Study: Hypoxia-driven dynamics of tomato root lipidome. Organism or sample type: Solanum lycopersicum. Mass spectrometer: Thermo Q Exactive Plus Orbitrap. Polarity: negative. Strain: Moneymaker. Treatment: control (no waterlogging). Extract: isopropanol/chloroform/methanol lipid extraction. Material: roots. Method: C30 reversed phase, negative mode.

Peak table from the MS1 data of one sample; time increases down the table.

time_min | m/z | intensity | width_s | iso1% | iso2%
23.28 | 201.8584 | 2.5e5 | 10 | - | -
23.28 | 160.8916 | 2.5e5 | 16 | - | -
23.28 | 256.9063 | 2.4e5 | 10 | - | -
23.28 | 187.8880 | 2.4e5 | 14 | - | -
23.28 | 129.0181 | 2.3e5 | 237 | - | -
23.28 | 333.8560 | 2.3e5 | 14 | - | -
23.28 | 159.8928 | 2.2e5 | 16 | - | -
23.28 | 330.8570 | 2.2e5 | 13 | - | -
23.28 | 184.8890 | 2.2e5 | 14 | - | -
23.28 | 135.8936 | 2.0e5 | 8 | - | -
23.28 | 156.8938 | 1.9e5 | 18 | - | -
23.28 | 199.8504 | 1.9e5 | 16 | - | -
23.28 | 342.8549 | 1.9e5 | 48 | - | -
23.28 | 335.8561 | 1.8e5 | 14 | - | -
23.28 | 209.8493 | 1.7e5 | 11 | - | -
23.28 | 274.8959 | 1.5e5 | 13 | - | -
23.28 | 192.8896 | 1.5e5 | 13 | - | -
23.28 | 210.8484 | 1.5e5 | 11 | - | -
23.28 | 189.8882 | 1.5e5 | 14 | - | -
23.28 | 341.8573 | 1.4e5 | 48 | - | -
23.28 | 303.8985 | 1.4e5 | 16 | 26 | -
23.28 | 161.8930 | 1.3e5 | 18 | - | -
23.28 | 196.8782 | 1.3e5 | 11 | - | -
23.28 | 198.8638 | 1.3e5 | 10 | - | -
23.28 | 101.9227 | 1.3e5 | 18 | - | -
23.28 | 158.8921 | 1.2e5 | 15 | - | -
23.28 | 158.9814 | 1.1e5 | 14 | - | -
23.28 | 145.9256 | 1.1e5 | 18 | - | -
23.28 | 194.8775 | 1.1e5 | 11 | - | -
23.28 | 115.9598 | 1.1e5 | 19 | - | -
23.28 | 160.9345 | 1.1e5 | 16 | - | -
23.28 | 583.1357 | 1.1e5 | 11 | 43 | -
23.28 | 208.8482 | 1.1e5 | 13 | - | -
23.28 | 164.8944 | 1.0e5 | 18 | - | -
23.28 | 112.9976 | 1.0e5 | 23 | - | -
23.28 | 159.0395 | 1.0e5 | 24 | - | -
23.28 | 629.1264 | 9.4e4 | 13 | 66 | -
23.28 | 214.8510 | 9.4e4 | 11 | - | -
23.28 | 290.8657 | 9.4e4 | 19 | - | -
23.28 | 190.8795 | 9.2e4 | 13 | - | -
23.28 | 158.9688 | 9.0e4 | 19 | - | -
23.28 | 242.9056 | 8.9e4 | 11 | - | -
23.28 | 843.6357 | 8.7e4 | 6 | 54 | -
23.28 | 193.8787 | 8.2e4 | 11 | - | -
23.28 | 990.7491 | 7.9e4 | 10 | 56 | -
23.28 | 332.8267 | 7.6e4 | 16 | - | -
23.28 | 641.1840 | 7.6e4 | 11 | 48 | -
23.28 | 214.9088 | 7.1e4 | 16 | - | -
23.28 | 284.8671 | 6.9e4 | 18 | - | -
23.28 | 194.8825 | 6.7e4 | 11 | - | -
23.28 | 288.8650 | 6.7e4 | 16 | - | -
23.28 | 214.8459 | 6.4e4 | 11 | - | -
23.28 | 192.8779 | 6.4e4 | 8 | - | -
23.28 | 989.7296 | 6.4e4 | 8 | - | -
23.28 | 115.9405 | 6.3e4 | 18 | - | -
23.28 | 158.9075 | 6.2e4 | 13 | - | -
23.28 | 343.8528 | 6.2e4 | 22 | - | -
23.28 | 962.4613 | 6.2e4 | 6 | - | -
23.28 | 198.8803 | 6.1e4 | 10 | - | -
23.28 | 195.8788 | 6.1e4 | 10 | - | -
23.28 | 240.8250 | 6.0e4 | 11 | - | -
23.28 | 287.8662 | 5.7e4 | 21 | - | -
23.28 | 137.8907 | 5.7e4 | 13 | - | -
23.28 | 180.8832 | 5.6e4 | 19 | - | -
23.28 | 144.9787 | 5.4e4 | 16 | - | -
23.28 | 100.9446 | 5.2e4 | 18 | - | -
23.31 | 100.9245 | 4.4e5 | 19 | - | -
23.31 | 857.6513 | 3.0e5 | 10 | - | -
23.31 | 213.9102 | 2.2e5 | 18 | - | -
23.31 | 826.6314 | 1.5e5 | 11 | 40 | 17
23.31 | 260.8990 | 1.5e5 | 10 | - | -
23.31 | 186.8872 | 1.4e5 | 11 | - | -
23.31 | 157.9000 | 1.4e5 | 16 | - | -
23.31 | 206.8502 | 1.3e5 | 13 | - | -
23.31 | 900.7153 | 1.2e5 | 8 | 49 | -
23.31 | 176.9124 | 1.1e5 | 18 | - | -
23.31 | 128.9273 | 1.1e5 | 19 | - | -
23.31 | 115.8795 | 9.5e4 | 21 | - | -
23.31 | 116.9315 | 8.5e4 | 16 | - | -
23.31 | 132.8990 | 8.3e4 | 10 | - | -
23.31 | 180.8585 | 8.2e4 | 8 | - | -
23.31 | 150.8884 | 7.8e4 | 11 | - | -
23.31 | 183.8971 | 7.5e4 | 19 | - | -
23.31 | 251.8852 | 7.4e4 | 16 | - | -
23.31 | 170.8323 | 7.3e4 | 11 | - | -
23.31 | 116.8866 | 6.6e4 | 19 | - | -
23.31 | 280.8983 | 6.5e4 | 15 | - | -
23.31 | 144.8658 | 6.4e4 | 18 | - | -
23.31 | 202.8567 | 5.9e4 | 11 | - | -
23.31 | 124.9901 | 5.8e4 | 35 | - | -
23.31 | 194.8531 | 5.6e4 | 11 | - | -
23.31 | 146.8974 | 5.5e4 | 10 | - | -
23.34 | 895.6668 | 2.0e5 | 8 | 59 | 19
23.34 | 244.8229 | 6.0e4 | 11 | - | -
23.34 | 340.8596 | 5.8e4 | 38 | - | -
23.36 | 146.9221 | 2.5e5 | 13 | - | -
23.36 | 210.9159 | 1.2e5 | 18 | - | -
23.39 | 159.0406 | 7.3e4 | 13 | - | -
23.39 | 115.9606 | 6.9e4 | 15 | - | -
23.39 | 808.6134 | 6.5e4 | 8 | - | -
